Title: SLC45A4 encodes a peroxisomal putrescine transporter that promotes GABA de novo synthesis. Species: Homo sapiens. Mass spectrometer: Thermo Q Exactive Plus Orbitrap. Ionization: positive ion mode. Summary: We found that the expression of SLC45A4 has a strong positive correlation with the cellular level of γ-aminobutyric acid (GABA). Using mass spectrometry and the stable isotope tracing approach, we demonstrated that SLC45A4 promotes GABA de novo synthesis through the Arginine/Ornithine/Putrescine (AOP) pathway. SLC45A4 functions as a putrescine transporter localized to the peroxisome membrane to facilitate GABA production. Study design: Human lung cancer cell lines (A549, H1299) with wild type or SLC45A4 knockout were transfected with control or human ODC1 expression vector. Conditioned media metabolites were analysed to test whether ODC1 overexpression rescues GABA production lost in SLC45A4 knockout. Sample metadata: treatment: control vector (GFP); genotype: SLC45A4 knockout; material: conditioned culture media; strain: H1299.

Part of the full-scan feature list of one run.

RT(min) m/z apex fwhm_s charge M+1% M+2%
17.80 139.095 4.2e4 2 - - -
17.80 229.199 4.2e4 3 - - -
17.82 272.258 5.4e4 36 - - -
17.82 304.285 1.5e5 28 - - -
17.83 278.212 6.0e4 114 - - -
17.83 350.327 5.9e4 28 - - -
17.83 282.191 8.8e4 177 - - -
17.83 240.131 8.6e4 146 - - -
17.83 211.097 8.3e4 19 - - -
17.83 302.269 6.7e4 55 - - -
17.83 284.295 5.7e4 11 - - -
17.83 276.196 5.5e4 33 - - -
17.83 394.353 4.8e4 5 - - -
17.84 195.149 4.7e4 4 - - -
17.85 222.062 5.1e4 199 - - -
17.85 256.155 8.7e4 148 - - -
17.85 214.180 5.2e4 34 - - -
17.85 123.117 4.3e4 10 - - -
17.86 170.118 1.9e5 398 - - -
17.86 247.227 7.9e4 134 - - -
17.86 399.178 5.5e4 83 - - -
17.87 211.133 4.7e4 14 - - -
17.87 185.081 4.1e4 4 - - -
17.88 228.150 7.4e4 25 - - -
17.88 244.227 7.1e4 60 - - -
17.88 227.176 5.6e4 71 - - -
17.88 344.207 4.9e4 40 - - -
17.88 163.133 2.0e5 198 - - -
17.88 365.136 1.9e5 77 - - -
17.88 413.266 9.2e4 8 - - -
17.88 214.144 9.1e4 172 - - -
17.88 429.369 5.2e4 6 - - -
17.88 186.149 5.0e4 190 - - -
17.88 95.086 4.7e4 49 - - -
17.88 259.115 4.3e4 3 - - -
17.89 337.105 1.9e5 99 - - -
17.89 230.248 1.3e5 26 - - -
17.89 141.102 4.1e4 5 - - -
17.89 311.206 1.6e5 425 - - -
17.89 416.374 9.3e4 10 - - -
17.89 449.338 5.0e4 5 - - -
17.89 395.239 4.2e4 4 - - -
17.89 328.233 4.2e4 10 - - -
17.90 228.159 4.8e4 22 - - -
17.90 309.217 4.1e4 4 - - -
17.90 233.079 9.8e4 45 - - -
17.91 394.301 7.3e4 10 - - -
17.91 235.181 4.5e4 11 - - -
17.93 130.123 4.5e4 38 - - -
17.93 140.107 4.1e4 29 - - -
17.94 384.208 2.3e5 99 - - -
17.94 326.217 7.6e4 196 - - -
17.94 384.326 6.0e4 11 - - -
17.94 107.967 5.2e4 30 - - -
17.94 141.066 4.6e4 29 - - -
17.94 222.170 4.4e4 4 - - -
17.94 267.172 4.4e4 7 - - -
17.95 414.270 6.8e4 76 - - -
17.95 162.091 5.5e4 31 - - -
17.95 366.140 4.6e4 58 - - -
17.95 109.076 4.4e4 5 - - -
17.95 216.979 4.7e4 6 - - -
17.95 226.165 4.6e4 37 - - -
17.95 99.081 4.5e4 14 - - -
17.95 197.128 4.4e4 67 - - -
17.96 238.180 8.0e4 282 - - -
17.96 203.934 6.7e4 99 - - -
17.96 180.160 5.4e4 54 - - -
17.96 188.092 4.4e4 9 - - -
17.96 150.091 5.1e4 41 - - -
17.96 105.043 4.2e4 31 - - -
17.97 225.196 4.8e4 3 - - -
17.98 180.102 1.1e5 178 - - -
17.98 442.301 5.7e4 6 - - -
17.98 194.139 5.0e4 35 - - -
17.98 464.373 4.4e4 4 - - -
17.98 186.185 4.3e4 5 - - -
17.99 376.211 4.3e4 6 - - -
17.99 564.360 4.1e4 10 - - -
17.99 111.092 1.8e5 739 - - -
17.99 151.087 6.4e4 144 - - -
17.99 246.170 4.2e4 31 - - -
17.99 402.233 4.2e4 5 - - -
18.00 441.298 1.9e5 7 - - -
18.00 477.369 9.4e4 7 - - -
18.00 196.133 5.5e4 44 - - -
18.00 128.107 4.4e4 7 - - -
18.00 172.170 4.3e4 214 - - -
18.00 198.149 1.1e5 167 - - -
18.00 493.350 4.4e4 4 - - -
18.01 156.138 1.6e5 266 - - -
18.01 237.144 1.1e5 512 - - -
18.01 304.300 5.4e4 18 - - -
18.02 406.280 1.3e5 91 - - -
18.02 240.884 6.4e4 101 - - -
18.02 284.331 5.4e4 14 - - -
18.02 552.197 4.5e4 4 - - -
18.02 182.154 4.3e4 20 - - -
18.03 123.092 4.5e4 29 - - -
18.04 123.100 1.3e5 35 - - -
